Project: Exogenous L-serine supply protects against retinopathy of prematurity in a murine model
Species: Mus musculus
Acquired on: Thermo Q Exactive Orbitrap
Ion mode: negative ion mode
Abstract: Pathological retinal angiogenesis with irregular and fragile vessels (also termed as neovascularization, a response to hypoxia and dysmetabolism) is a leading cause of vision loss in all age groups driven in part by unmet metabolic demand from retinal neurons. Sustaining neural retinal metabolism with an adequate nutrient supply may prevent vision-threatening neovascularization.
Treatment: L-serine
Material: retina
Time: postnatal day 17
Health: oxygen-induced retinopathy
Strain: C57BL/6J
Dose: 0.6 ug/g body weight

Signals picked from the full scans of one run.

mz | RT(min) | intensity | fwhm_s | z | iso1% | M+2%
96.9683 | 7.36 | 1.2e4 | 16 | - | - | -
166.9822 | 7.38 | 7.7e4 | 48 | - | - | -
147.0436 | 7.38 | 7.5e4 | 17 | - | - | -
156.0738 | 7.38 | 2.4e4 | 16 | - | - | -
214.8315 | 7.38 | 2.3e4 | 21 | - | - | -
132.8663 | 7.38 | 2.1e4 | 15 | - | - | -
235.9522 | 7.38 | 1.2e4 | 25 | - | - | -
361.1586 | 7.38 | 1.2e4 | 8 | - | - | -
82.9529 | 7.38 | 1.2e4 | 19 | - | - | -
134.8633 | 7.40 | 1.2e4 | 16 | - | - | -
194.8671 | 7.42 | 6.5e4 | 33 | - | - | -
300.0382 | 7.42 | 5.4e4 | 17 | - | - | -
205.8311 | 7.42 | 2.1e4 | 13 | - | - | -
233.9229 | 7.42 | 1.4e4 | 14 | - | - | -
196.9928 | 7.44 | 8.3e4 | 44 | - | - | -
232.9233 | 7.44 | 6.9e4 | 19 | - | - | -
107.0238 | 7.44 | 6.4e4 | 40 | - | - | -
122.9743 | 7.44 | 5.5e4 | 45 | - | - | -
117.0192 | 7.44 | 3.5e4 | 6 | - | - | -
221.0293 | 7.44 | 1.6e4 | 48 | - | - | -
156.9427 | 7.44 | 1.6e4 | 15 | - | - | -
168.0763 | 7.44 | 1.2e4 | 30 | - | - | -
134.9716 | 7.47 | 1.2e4 | 16 | - | - | -
106.0197 | 7.49 | 4.1e4 | 23 | - | - | -
89.0133 | 7.49 | 3.7e4 | 49 | - | - | -
194.9383 | 7.49 | 2.9e4 | 15 | - | - | -
116.0339 | 7.53 | 3.1e4 | 16 | - | - | -
203.8329 | 7.53 | 2.2e4 | 18 | - | - | -
205.8312 | 7.53 | 1.9e4 | 8 | - | - | -
100.9843 | 7.53 | 1.4e4 | 103 | - | - | -
126.0182 | 7.55 | 4.0e4 | 18 | - | - | -
279.0082 | 7.55 | 3.4e4 | 5 | - | - | -
150.0157 | 7.55 | 1.8e4 | 7 | - | - | -
372.1034 | 7.55 | 1.5e4 | 5 | - | - | -
144.0287 | 7.58 | 7.9e4 | 20 | - | - | -
196.8653 | 7.58 | 6.5e4 | 30 | - | - | -
226.0820 | 7.58 | 2.7e4 | 13 | - | - | -
418.0715 | 7.58 | 2.3e4 | 11 | - | - | -
192.0321 | 7.58 | 1.8e4 | 17 | - | - | -
198.8635 | 7.58 | 1.8e4 | 34 | - | - | -
344.0463 | 7.58 | 1.7e4 | 5 | - | - | -
418.0967 | 7.58 | 1.5e4 | 8 | - | - | -
91.0388 | 7.60 | 3.9e4 | 15 | - | - | -
125.8989 | 7.60 | 3.9e4 | 35 | - | - | -
140.9848 | 7.62 | 2.6e4 | 40 | - | - | -
412.1094 | 7.62 | 1.4e4 | 8 | - | - | -
298.0226 | 7.62 | 1.2e4 | 11 | - | - | -
396.0897 | 7.64 | 5.9e4 | 9 | - | - | -
216.9415 | 7.64 | 5.4e4 | 8 | - | - | -
386.1193 | 7.64 | 4.2e4 | 17 | - | - | -
129.0120 | 7.64 | 3.8e4 | 16 | - | - | -
170.9954 | 7.64 | 2.6e4 | 13 | - | - | -
218.9398 | 7.64 | 1.9e4 | 8 | - | - | -
543.1388 | 7.64 | 1.7e4 | 22 | - | - | -
129.0057 | 7.64 | 1.7e4 | 13 | - | - | -
129.0309 | 7.64 | 1.4e4 | 18 | - | - | -
411.1258 | 7.64 | 1.4e4 | 18 | - | - | -
130.9298 | 7.64 | 1.3e4 | 9 | - | - | -
330.0679 | 7.66 | 8.7e4 | 12 | - | - | -
135.0010 | 7.66 | 7.8e4 | 12 | - | - | -
128.0594 | 7.66 | 3.7e4 | 8 | - | - | -
221.9221 | 7.66 | 1.6e4 | 6 | - | - | -
127.9823 | 7.66 | 1.5e4 | 13 | - | - | -
257.2389 | 7.66 | 1.5e4 | 12 | - | - | -
84.7120 | 7.69 | 2.5e4 | 18 | - | - | -
290.0575 | 7.69 | 2.4e4 | 17 | - | - | -
78.3847 | 7.69 | 2.0e4 | 21 | - | - | -
320.0362 | 7.69 | 2.0e4 | 7 | - | - | -
69.9170 | 7.69 | 1.2e4 | 20 | - | - | -
124.9866 | 7.69 | 1.2e4 | 6 | - | - | -
557.1350 | 7.71 | 8.6e4 | 23 | - | - | -
103.0136 | 7.71 | 2.6e4 | 14 | - | - | -
154.0859 | 7.71 | 2.2e4 | 20 | - | - | -
133.9981 | 7.71 | 2.0e4 | 21 | - | - | -
184.0714 | 7.71 | 2.0e4 | 9 | - | - | -
267.2310 | 7.71 | 2.0e4 | 17 | - | - | -
112.9863 | 7.71 | 1.6e4 | 14 | - | - | -
827.9505 | 7.71 | 1.2e4 | 9 | - | - | -
84.7116 | 7.73 | 2.5e4 | 15 | - | - | -
88.4891 | 7.73 | 2.2e4 | 12 | - | - | -
827.9720 | 7.73 | 1.7e4 | 9 | - | - | -
279.6705 | 7.73 | 1.5e4 | 14 | - | - | -
279.2318 | 7.73 | 1.2e4 | 31 | - | - | -
136.0268 | 7.75 | 9.5e4 | 15 | - | - | -
117.0192 | 7.75 | 4.0e4 | 9 | - | - | -
311.0365 | 7.75 | 2.5e4 | 18 | - | - | -
221.9261 | 7.75 | 2.0e4 | 18 | - | - | -
115.5783 | 7.75 | 2.0e4 | 14 | - | - | -
462.3138 | 7.75 | 1.9e4 | 13 | - | - | -
157.3148 | 7.75 | 1.9e4 | 11 | - | - | -
78.3542 | 7.75 | 1.4e4 | 19 | - | - | -
906.1225 | 7.75 | 1.4e4 | 22 | - | - | -
226.5332 | 7.75 | 1.3e4 | 15 | - | - | -
82.1574 | 7.75 | 1.2e4 | 18 | - | - | -
68.0129 | 7.77 | 6.7e4 | 18 | - | - | -
305.0282 | 7.77 | 3.8e4 | 18 | - | - | -
67.0289 | 7.77 | 2.7e4 | 6 | - | - | -
69.9178 | 7.77 | 2.5e4 | 7 | - | - | -
573.1093 | 7.77 | 2.4e4 | 19 | - | - | -
88.4900 | 7.77 | 2.4e4 | 11 | - | - | -
